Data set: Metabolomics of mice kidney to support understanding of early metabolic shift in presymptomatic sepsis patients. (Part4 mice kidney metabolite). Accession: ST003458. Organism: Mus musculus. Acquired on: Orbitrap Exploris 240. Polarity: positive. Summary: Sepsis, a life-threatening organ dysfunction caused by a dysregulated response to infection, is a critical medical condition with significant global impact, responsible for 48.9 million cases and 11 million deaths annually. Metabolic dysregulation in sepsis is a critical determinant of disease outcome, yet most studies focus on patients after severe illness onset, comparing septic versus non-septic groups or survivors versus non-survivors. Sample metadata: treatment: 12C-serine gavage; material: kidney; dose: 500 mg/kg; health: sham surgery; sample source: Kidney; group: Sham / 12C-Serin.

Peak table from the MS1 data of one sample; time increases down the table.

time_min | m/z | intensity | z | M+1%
7.16 | 769.195 | 1.1e6 | - | -
7.16 | 740.698 | 1.0e6 | - | -
7.16 | 818.700 | 9.1e5 | - | -
7.16 | 750.184 | 8.8e5 | - | -
7.16 | 740.268 | 8.2e5 | - | -
7.16 | 767.296 | 8.2e5 | - | -
7.16 | 698.148 | 7.3e5 | - | -
7.16 | 692.374 | 6.8e5 | - | -
7.16 | 716.489 | 6.0e5 | - | -
7.16 | 740.842 | 5.7e5 | - | -
7.16 | 766.411 | 5.1e5 | - | -
7.16 | 888.238 | 5.0e5 | - | -
7.16 | 748.248 | 5.0e5 | - | -
7.16 | 839.870 | 4.5e5 | - | -
7.16 | 847.963 | 4.5e5 | - | -
7.16 | 229.143 | 4.2e5 | - | -
7.16 | 913.498 | 4.1e5 | - | -
7.16 | 815.451 | 3.8e5 | - | -
7.17 | 750.740 | 1.6e6 | - | -
7.17 | 764.522 | 1.6e6 | - | -
7.17 | 688.171 | 1.5e6 | - | -
7.17 | 860.337 | 1.5e6 | - | -
7.17 | 860.212 | 1.4e6 | - | -
7.17 | 765.190 | 1.2e6 | - | -
7.17 | 844.081 | 1.1e6 | - | -
7.17 | 844.206 | 1.1e6 | - | -
7.17 | 675.266 | 1.0e6 | - | -
7.17 | 860.087 | 1.0e6 | 2 | 59
7.17 | 716.611 | 9.0e5 | - | -
7.17 | 750.852 | 8.6e5 | - | -
7.17 | 625.883 | 8.6e5 | - | -
7.17 | 844.331 | 8.2e5 | - | -
7.17 | 843.956 | 7.9e5 | 2 | 85
7.17 | 859.961 | 7.5e5 | 2 | 134
7.17 | 767.188 | 7.3e5 | - | -
7.17 | 614.152 | 7.1e5 | - | -
7.17 | 769.301 | 6.1e5 | - | -
7.17 | 764.412 | 5.9e5 | - | -
7.17 | 626.157 | 5.8e5 | - | -
7.17 | 819.467 | 5.5e5 | - | -
7.17 | 690.871 | 4.5e5 | - | -
7.17 | 756.512 | 4.4e5 | - | -
7.17 | 770.849 | 4.4e5 | - | -
7.17 | 151.112 | 4.1e5 | - | -
7.17 | 169.122 | 3.2e5 | - | -
7.18 | 777.310 | 1.8e6 | - | -
7.18 | 699.781 | 1.8e6 | - | -
7.18 | 865.472 | 1.6e6 | 3 | 146
7.18 | 675.768 | 1.5e6 | - | -
7.18 | 777.199 | 1.4e6 | 3 | 106
7.18 | 699.580 | 1.3e6 | - | -
7.18 | 699.479 | 9.4e5 | - | -
7.18 | 786.098 | 8.1e5 | - | -
7.18 | 777.089 | 8.1e5 | 3 | 223
7.18 | 647.849 | 7.3e5 | - | -
7.18 | 625.975 | 7.1e5 | - | -
7.18 | 674.087 | 6.9e5 | - | -
7.18 | 358.270 | 6.3e5 | - | -
7.18 | 673.941 | 6.1e5 | - | -
7.18 | 761.249 | 5.7e5 | 3 | 112
7.18 | 767.076 | 4.9e5 | 3 | 166
7.18 | 659.857 | 4.9e5 | - | -
7.18 | 830.256 | 4.1e5 | - | -
7.18 | 107.085 | 3.8e5 | - | -
7.18 | 636.075 | 2.9e5 | - | -
7.19 | 378.239 | 1.2e6 | - | -
7.19 | 699.881 | 1.2e6 | - | -
7.19 | 761.417 | 7.5e5 | - | -
7.19 | 830.555 | 6.8e5 | - | -
7.19 | 659.956 | 6.7e5 | - | -
7.19 | 733.397 | 4.5e5 | - | -
7.19 | 794.856 | 4.1e5 | - | -
7.20 | 789.763 | 1.8e6 | 3 | 94
7.20 | 839.977 | 1.6e6 | 2 | 146
7.20 | 672.183 | 1.5e6 | - | -
7.20 | 711.289 | 1.5e6 | - | -
7.20 | 711.189 | 1.5e6 | - | -
7.20 | 842.971 | 1.4e6 | - | -
7.20 | 843.223 | 1.4e6 | - | -
7.20 | 344.255 | 1.3e6 | - | -
7.20 | 790.208 | 1.1e6 | - | -
7.20 | 789.651 | 8.2e5 | 3 | 181
7.20 | 560.487 | 7.4e5 | - | -
7.20 | 733.063 | 7.0e5 | - | -
7.20 | 560.655 | 6.5e5 | - | -
7.20 | 803.433 | 6.4e5 | - | -
7.20 | 888.730 | 5.4e5 | - | -
7.20 | 792.427 | 5.3e5 | - | -
7.20 | 888.358 | 5.1e5 | - | -
7.20 | 732.839 | 4.5e5 | 3 | 202
7.20 | 680.386 | 3.4e5 | - | -
7.21 | 710.888 | 1.8e6 | 2 | 62
7.21 | 672.785 | 1.4e6 | - | -
7.21 | 758.201 | 1.2e6 | - | -
7.21 | 710.787 | 9.1e5 | - | -
7.21 | 857.986 | 8.9e5 | - | -
7.21 | 686.591 | 8.5e5 | - | -
7.21 | 842.667 | 8.1e5 | - | -
7.21 | 619.343 | 8.0e5 | 2 | 72
7.21 | 686.792 | 7.4e5 | - | -
